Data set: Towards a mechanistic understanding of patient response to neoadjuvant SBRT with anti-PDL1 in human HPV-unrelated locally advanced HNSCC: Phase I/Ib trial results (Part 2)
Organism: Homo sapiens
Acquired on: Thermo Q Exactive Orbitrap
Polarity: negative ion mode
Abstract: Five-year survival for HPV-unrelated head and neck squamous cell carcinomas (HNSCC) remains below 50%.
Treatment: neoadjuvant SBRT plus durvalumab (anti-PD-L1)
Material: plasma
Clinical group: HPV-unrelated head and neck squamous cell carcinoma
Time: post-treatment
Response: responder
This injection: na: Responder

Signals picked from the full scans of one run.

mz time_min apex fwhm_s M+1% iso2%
854.592 2.03 2.2e4 16 - -
856.605 2.03 7.9e3 12 - -
819.550 2.03 6.3e3 7 - -
833.609 2.03 5.1e3 4 - -
878.592 2.03 5.1e3 4 - -
239.059 2.05 1.3e5 2 - -
128.011 2.05 1.6e4 3 - -
405.268 2.05 1.5e4 3 - -
167.107 2.05 1.2e4 3 - -
377.290 2.06 1.1e4 12 - -
114.008 2.06 9.6e3 3 - -
271.191 2.06 3.1e4 2 - -
454.273 2.06 1.5e4 16 - -
293.176 2.07 1.1e5 2 - -
282.207 2.07 4.6e4 4 - -
377.300 2.07 1.1e4 13 - -
215.165 2.08 2.5e4 2 - -
227.165 2.10 1.6e5 2 - -
191.093 2.10 1.6e4 5 - -
203.093 2.10 1.6e4 3 - -
224.093 2.10 1.4e4 4 - -
110.043 2.10 1.3e4 5 - -
218.104 2.10 1.2e4 4 - -
230.104 2.10 1.1e4 4 - -
128.011 2.11 1.0e5 3 - -
473.217 2.11 5.9e4 4 - -
114.008 2.11 4.7e4 3 - -
459.202 2.11 4.6e4 4 - -
243.100 2.11 1.2e4 4 - -
129.032 2.11 4.2e4 3 - -
84.019 2.11 1.5e4 8 - -
99.990 2.12 1.0e5 10 - -
114.029 2.12 2.8e4 4 - -
154.025 2.12 2.5e4 6 - -
193.035 2.12 1.9e4 6 - -
112.003 2.12 1.9e4 5 - -
178.025 2.12 1.7e4 2 - -
149.054 2.12 1.3e4 5 - -
169.122 2.13 5.6e4 2 - -
164.057 2.16 2.7e4 4 - -
110.011 2.16 2.6e4 7 - -
174.066 2.16 2.4e4 6 - -
157.026 2.16 2.3e4 4 - -
215.057 2.16 2.2e4 4 - -
161.022 2.16 2.1e4 6 - -
150.041 2.17 2.9e4 8 - -
83.000 2.17 2.7e4 8 - -
366.221 2.17 2.5e4 8 - -
243.099 2.18 2.2e4 2 - -
114.008 2.19 1.1e5 5 - -
183.030 2.20 1.7e5 18 - -
225.052 2.20 1.7e5 13 - -
154.027 2.20 1.7e5 4 - -
171.041 2.20 1.6e5 13 - -
177.041 2.20 1.6e5 14 - -
162.030 2.20 1.4e5 19 - -
96.008 2.20 1.4e5 16 - -
189.041 2.20 1.3e5 13 - -
121.003 2.20 1.3e5 15 - -
211.037 2.20 1.3e5 13 - -
132.006 2.20 1.3e5 13 - -
67.029 2.20 1.2e5 19 - -
137.046 2.20 1.2e5 19 - -
121.039 2.20 1.2e5 22 - -
204.052 2.20 1.2e5 13 - -
123.006 2.20 1.2e5 15 - -
173.033 2.20 1.1e5 13 - -
133.027 2.20 1.1e5 13 - -
139.025 2.20 1.1e5 7 - -
215.032 2.20 1.1e5 12 - -
188.020 2.20 1.0e5 12 - -
176.057 2.20 1.0e5 18 - -
96.019 2.20 9.8e4 15 - -
80.024 2.20 9.4e4 19 - -
185.033 2.20 9.4e4 16 - -
176.020 2.20 8.9e4 12 - -
137.034 2.20 8.7e4 15 - -
140.009 2.20 8.5e4 15 - -
123.038 2.20 8.3e4 13 - -
210.053 2.20 8.3e4 18 - -
131.043 2.20 8.2e4 19 - -
107.995 2.20 8.1e4 21 - -
120.043 2.20 8.1e4 18 - -
167.020 2.20 7.9e4 15 - -
105.008 2.20 7.7e4 14 - -
126.030 2.20 7.7e4 16 - -
229.047 2.20 7.5e4 15 - -
173.057 2.20 7.4e4 19 - -
152.045 2.20 7.2e4 15 - -
115.029 2.20 7.0e4 19 - -
172.051 2.20 6.9e4 15 - -
224.057 2.20 6.7e4 16 - -
173.009 2.20 6.4e4 13 - -
179.056 2.20 6.3e4 18 - -
75.007 2.20 6.1e4 17 - -
176.045 2.20 5.7e4 17 - -
170.022 2.20 5.5e4 19 - -
228.052 2.20 5.3e4 15 - -
140.045 2.20 5.2e4 10 - -
161.033 2.20 5.0e4 13 - -
109.027 2.20 4.9e4 17 - -
124.998 2.20 4.6e4 20 - -
206.031 2.20 4.6e4 12 - -
166.025 2.20 4.6e4 7 - -
224.032 2.20 4.4e4 13 - -
136.998 2.20 4.4e4 13 - -
157.027 2.20 4.4e4 15 - -
143.024 2.20 4.2e4 16 - -
211.049 2.20 4.1e4 13 - -
152.009 2.20 4.0e4 19 - -
164.057 2.20 4.0e4 4 - -
218.068 2.20 4.0e4 15 - -
192.052 2.20 3.9e4 13 - -
137.009 2.20 3.9e4 21 - -
110.023 2.20 3.8e4 6 - -
94.028 2.20 3.7e4 14 - -
162.017 2.20 3.7e4 13 - -
228.064 2.20 3.7e4 18 - -
164.009 2.20 3.6e4 6 - -
209.046 2.20 3.5e4 12 - -
162.053 2.20 3.5e4 17 - -
193.051 2.20 3.5e4 4 - -
91.005 2.20 3.5e4 13 - -
211.062 2.20 3.4e4 18 - -
100.022 2.20 3.4e4 10 - -
188.033 2.20 3.4e4 18 - -
168.019 2.20 3.3e4 18 - -
236.057 2.20 3.3e4 18 - -
104.000 2.20 3.3e4 18 - -
256.059 2.20 3.3e4 10 - -
203.068 2.20 3.2e4 5 - -
204.088 2.20 3.1e4 5 - -
141.029 2.20 3.0e4 13 - -
112.014 2.20 2.8e4 8 - -
83.995 2.20 2.8e4 8 - -
176.033 2.20 2.7e4 13 - -
205.035 2.20 2.7e4 4 - -
391.316 2.20 2.6e4 4 - -
120.032 2.20 2.6e4 5 - -
214.036 2.21 8.9e4 13 - -
237.053 2.21 7.9e4 18 - -
212.045 2.21 5.2e4 13 - -
216.088 2.21 3.7e4 5 - -
255.063 2.21 3.3e4 18 - -
236.032 2.21 2.2e4 3 - -
201.041 2.21 7.0e4 13 - -
160.070 2.21 3.4e4 13 - -
151.061 2.21 3.3e4 20 - -
169.034 2.21 3.3e4 18 - -
185.070 2.21 2.9e4 9 - -
112.998 2.22 4.6e4 15 - -
127.014 2.22 3.8e4 9 - -
169.014 2.23 1.7e5 13 - -
105.032 2.23 1.6e5 13 - -
154.027 2.23 1.5e5 3 - -
207.042 2.23 1.4e5 16 - -
221.057 2.23 1.3e5 13 - -
160.014 2.23 1.2e5 14 - -
199.073 2.23 1.1e5 20 - -
222.053 2.23 1.1e5 15 - -
193.026 2.23 1.0e5 13 - -
106.016 2.23 1.0e5 13 - -
169.026 2.23 1.0e5 13 - -
187.025 2.23 9.4e4 13 - -
197.046 2.23 9.3e4 15 - -
192.031 2.23 8.8e4 15 - -
174.030 2.23 8.4e4 14 - -
168.043 2.23 8.2e4 11 - -
216.052 2.23 7.8e4 13 - -
154.040 2.23 6.7e4 13 - -
208.037 2.23 6.4e4 16 - -
165.004 2.23 6.3e4 13 - -
182.010 2.23 6.2e4 13 - -
171.018 2.23 6.1e4 13 - -
164.033 2.23 5.8e4 13 - -
226.073 2.23 5.4e4 18 - -
208.026 2.23 5.3e4 13 - -
184.050 2.23 4.9e4 13 - -
150.017 2.23 4.8e4 13 - -
264.064 2.23 4.6e4 17 - -
254.079 2.23 4.6e4 18 - -
217.047 2.23 4.2e4 13 - -
185.010 2.23 4.0e4 13 - -
96.031 2.23 3.8e4 20 - -
193.039 2.23 3.4e4 12 - -
135.006 2.23 3.2e4 9 - -
194.021 2.23 2.9e4 13 - -
181.015 2.23 2.9e4 7 - -
253.048 2.23 2.8e4 6 - -
180.018 2.23 2.5e4 5 - -
185.046 2.24 1.8e5 18 - -
93.019 2.24 1.7e5 17 - -
212.057 2.24 1.6e5 13 - -
194.046 2.24 1.5e5 13 - -
149.009 2.24 1.5e5 13 - -
155.023 2.24 1.5e5 13 - -
160.038 2.24 1.5e5 13 - -
98.034 2.24 1.4e5 17 - -
79.016 2.24 1.4e5 14 - -
104.011 2.24 1.1e5 14 - -
